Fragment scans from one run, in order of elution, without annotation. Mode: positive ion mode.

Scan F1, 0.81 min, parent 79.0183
strong (>30%): 56.9655
medium (5-30%): 58.5052 61.0291 63.9983 67.5105 76.5156 79.0219

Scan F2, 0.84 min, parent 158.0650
strong (>30%): 98.9756 116.9859 134.9963
medium (5-30%): 56.9655
weak (<5%): 106.9920 125.0024 140.0016 153.0068

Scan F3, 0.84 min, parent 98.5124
strong (>30%): 56.9655 87.0044
medium (5-30%): 77.9992
weak (<5%): 72.9376 96.0097

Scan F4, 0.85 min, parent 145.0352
strong (>30%): 56.9654 122.0192
medium (5-30%): 78.9975 84.9601 97.0079
weak (<5%): 60.9870 121.9662 145.0351

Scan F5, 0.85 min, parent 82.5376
strong (>30%): 71.0296
medium (5-30%): 56.9655 62.0245 80.0348
weak (<5%): 55.0550 56.0503 58.9615

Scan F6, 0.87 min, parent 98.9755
strong (>30%): 56.9655 87.0044 98.9756
medium (5-30%): 71.9524 72.9376 77.9992 88.0046 90.9482 96.0097 97.0098
weak (<5%): 60.0451 71.0497 81.0703 88.0235

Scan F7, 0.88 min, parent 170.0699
strong (>30%): 84.9601 98.9756 116.9860 134.9964
medium (5-30%): 56.9655 61.0290 93.0576 102.9704 119.0190 128.9508 140.0017 158.0123
weak (<5%): 89.0601 92.0499 112.0281 126.0436 153.0068

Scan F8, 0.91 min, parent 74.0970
strong (>30%): 74.0969
medium (5-30%): 56.0502 57.0342
weak (<5%): 57.0706 71.0298

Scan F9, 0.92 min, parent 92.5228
strong (>30%): 60.9583
medium (5-30%): 56.9655 63.0333 64.0366 81.0148 90.0201

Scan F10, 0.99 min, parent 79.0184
strong (>30%): 56.9655
medium (5-30%): 61.0291 67.5105 76.5157 79.0218
weak (<5%): 58.5052 63.9984 79.0182

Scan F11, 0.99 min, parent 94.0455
strong (>30%): 71.0296
medium (5-30%): 62.0244 80.0349

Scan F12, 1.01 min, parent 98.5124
strong (>30%): 56.9655 87.0044
weak (<5%): 72.9375 77.9992 96.0096

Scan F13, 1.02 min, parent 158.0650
strong (>30%): 98.9756 116.9860 134.9964
medium (5-30%): 56.9655 97.0079 106.9921 125.0025 153.0069
weak (<5%): 140.0017

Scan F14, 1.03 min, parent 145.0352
strong (>30%): 56.9655 122.0193
medium (5-30%): 78.9975 84.9601 97.0079
weak (<5%): 60.9871 145.0349

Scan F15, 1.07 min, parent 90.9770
strong (>30%): 56.9655
medium (5-30%): 63.0332 79.0183 88.0235
weak (<5%): 62.0324

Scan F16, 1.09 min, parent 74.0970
strong (>30%): 74.0969
medium (5-30%): 56.0502 57.0342
weak (<5%): 57.0705 71.0296

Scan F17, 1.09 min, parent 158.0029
strong (>30%): 98.9756 116.9859 134.9963
medium (5-30%): 56.9655 97.0078 106.9921 125.0024 153.0069
weak (<5%): 78.9975 140.0016

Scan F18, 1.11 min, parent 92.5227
strong (>30%): 60.9583
medium (5-30%): 63.0332 64.0367 81.0147 90.0199
weak (<5%): 56.9655 59.9617

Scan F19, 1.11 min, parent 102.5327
strong (>30%): 56.9654 79.0183
medium (5-30%): 70.0131 88.0235
weak (<5%): 61.0290

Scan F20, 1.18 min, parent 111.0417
strong (>30%): 88.0046 97.0097
medium (5-30%): 56.9654 77.0133 88.0233
weak (<5%): 60.0451 68.0081 79.0183 98.0690 98.9759 111.0438

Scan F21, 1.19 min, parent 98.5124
strong (>30%): 56.9655
medium (5-30%): 87.0044
weak (<5%): 72.9376 77.9993

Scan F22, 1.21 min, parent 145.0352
strong (>30%): 122.0193
medium (5-30%): 56.9655 78.9975 84.9601 97.0079
weak (<5%): 104.0088

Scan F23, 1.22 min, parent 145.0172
strong (>30%): 122.0192
medium (5-30%): 56.9655 78.9975 84.9601 97.0079
weak (<5%): 60.9871 102.9704 104.0089

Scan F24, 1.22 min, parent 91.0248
strong (>30%): 56.9655
medium (5-30%): 63.0333 79.0184 88.0235
weak (<5%): 70.0132

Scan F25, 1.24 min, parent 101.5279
strong (>30%): 56.9655 79.0183
medium (5-30%): 70.0131 88.0235
weak (<5%): 61.0290

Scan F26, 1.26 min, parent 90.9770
strong (>30%): 56.9655
medium (5-30%): 63.0333 79.0184 88.0235

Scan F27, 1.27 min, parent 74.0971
strong (>30%): 74.0969
medium (5-30%): 56.0502 57.0342
weak (<5%): 57.0705 71.0296

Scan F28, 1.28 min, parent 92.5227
strong (>30%): 60.9583
medium (5-30%): 50.9817 81.0148 90.0199
weak (<5%): 59.9617 63.0334 64.0367

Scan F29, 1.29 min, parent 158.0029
strong (>30%): 98.9756 116.9860 125.0025 134.9964
medium (5-30%): 56.9655 78.9975 97.0079 106.9921 153.0069
weak (<5%): 84.9601 140.0016

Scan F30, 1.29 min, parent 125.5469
strong (>30%): 84.9601
medium (5-30%): 56.9655 98.9756 102.9705 116.9860

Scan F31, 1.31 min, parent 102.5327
strong (>30%): 56.9655 79.0183
medium (5-30%): 70.0131 88.0235

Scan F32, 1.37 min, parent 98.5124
strong (>30%): 56.9655
medium (5-30%): 87.0044
weak (<5%): 77.9992

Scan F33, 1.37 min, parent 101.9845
strong (>30%): 56.9655 79.0183
medium (5-30%): 70.0131 88.0235

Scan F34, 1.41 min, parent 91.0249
strong (>30%): 56.9655
medium (5-30%): 63.0332 79.0184 88.0234

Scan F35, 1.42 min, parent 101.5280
strong (>30%): 56.9655 79.0183
medium (5-30%): 70.0131 88.0235

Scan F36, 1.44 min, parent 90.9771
strong (>30%): 56.9655
medium (5-30%): 63.0332 79.0183 88.0235
weak (<5%): 70.0131

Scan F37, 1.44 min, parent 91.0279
strong (>30%): 56.9655
medium (5-30%): 79.0183 88.0235
weak (<5%): 63.0333 70.0131

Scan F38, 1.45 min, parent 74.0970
strong (>30%): 74.0969
medium (5-30%): 56.0502 57.0341
weak (<5%): 57.0706 71.0296

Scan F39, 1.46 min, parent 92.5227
strong (>30%): 60.9583
medium (5-30%): 50.9818 81.0148 90.0200
weak (<5%): 56.9655 59.9616

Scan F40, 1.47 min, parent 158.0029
strong (>30%): 97.0079 98.9756 106.9921 116.9860 125.0025 134.9964
medium (5-30%): 56.9655 78.9975
weak (<5%): 84.9601 130.0081 140.0016

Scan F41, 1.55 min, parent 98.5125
strong (>30%): 56.9655
medium (5-30%): 87.0044
weak (<5%): 77.9992

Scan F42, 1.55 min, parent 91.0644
strong (>30%): 56.9655
medium (5-30%): 63.0333 79.0183 88.0235
weak (<5%): 70.0131

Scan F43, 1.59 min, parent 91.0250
strong (>30%): 56.9655
medium (5-30%): 79.0183 88.0236
weak (<5%): 63.0331 70.0132

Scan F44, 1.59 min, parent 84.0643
strong (>30%): 56.0502
medium (5-30%): 60.9583 72.0284

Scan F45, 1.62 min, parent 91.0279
strong (>30%): 56.9655
medium (5-30%): 79.0183 88.0235
weak (<5%): 63.0333 70.0131

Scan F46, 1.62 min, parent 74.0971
strong (>30%): 74.0969
medium (5-30%): 56.0502 57.0342
weak (<5%): 57.0705 71.0297 71.5303

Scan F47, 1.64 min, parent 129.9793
strong (>30%): 86.0968 99.0035 122.0193
medium (5-30%): 97.0079
weak (<5%): 69.0704 78.9976 80.9931 104.0089

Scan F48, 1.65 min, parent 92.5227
strong (>30%): 60.9583
medium (5-30%): 81.0147 90.0199
weak (<5%): 59.9615 72.0096

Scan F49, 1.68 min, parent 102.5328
strong (>30%): 56.9655 79.0184
medium (5-30%): 70.0131 88.0235

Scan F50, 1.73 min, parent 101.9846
strong (>30%): 56.9655 79.0183
medium (5-30%): 70.0131 88.0235

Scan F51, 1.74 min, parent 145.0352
strong (>30%): 122.0192
medium (5-30%): 78.9974 84.9601 97.0078
weak (<5%): 60.9871 104.0088 145.0353

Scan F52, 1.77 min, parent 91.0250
strong (>30%): 56.9655
medium (5-30%): 79.0183 88.0235
weak (<5%): 70.0131

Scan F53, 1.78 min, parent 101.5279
strong (>30%): 56.9654 79.0183
medium (5-30%): 70.0131 88.0235

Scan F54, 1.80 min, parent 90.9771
strong (>30%): 56.9655
medium (5-30%): 79.0183 88.0235
weak (<5%): 70.0131

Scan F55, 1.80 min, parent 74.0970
strong (>30%): 74.0969
medium (5-30%): 56.0502 57.0342
weak (<5%): 57.0705 70.8389 71.0296

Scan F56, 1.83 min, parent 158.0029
strong (>30%): 97.0079 106.9921 125.0025
medium (5-30%): 78.9975 98.9756 116.9860 134.9963
weak (<5%): 56.9655 84.9601 148.0183

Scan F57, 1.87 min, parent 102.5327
strong (>30%): 56.9655 79.0183
medium (5-30%): 70.0131 88.0234

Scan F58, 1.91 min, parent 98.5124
strong (>30%): 56.9654
medium (5-30%): 87.0044

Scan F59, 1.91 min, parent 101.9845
strong (>30%): 56.9654 79.0183
medium (5-30%): 70.0131 88.0235

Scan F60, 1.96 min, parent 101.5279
strong (>30%): 56.9654 79.0183
medium (5-30%): 70.0131 88.0235

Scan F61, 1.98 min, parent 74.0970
strong (>30%): 74.0969
medium (5-30%): 56.0502 57.0342
weak (<5%): 57.0704 71.0296

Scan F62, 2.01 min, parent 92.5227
strong (>30%): 60.9583
medium (5-30%): 81.0147 90.0199
weak (<5%): 56.9655 59.9616 72.0096

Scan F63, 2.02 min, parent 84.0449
strong (>30%): 84.0448
medium (5-30%): 56.0502 60.9583 72.0284
weak (<5%): 81.0335

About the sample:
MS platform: Q Exactive Plus
Preparation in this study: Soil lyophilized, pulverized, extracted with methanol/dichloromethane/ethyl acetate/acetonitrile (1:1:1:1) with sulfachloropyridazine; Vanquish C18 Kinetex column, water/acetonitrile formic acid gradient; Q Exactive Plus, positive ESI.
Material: backyard soil
Extract: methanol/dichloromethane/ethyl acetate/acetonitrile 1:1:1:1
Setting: city: Blue Springs
Method: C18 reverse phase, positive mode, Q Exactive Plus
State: MO
Dataset: Universtiy of Oklahoma USA soils 2019
MassIVE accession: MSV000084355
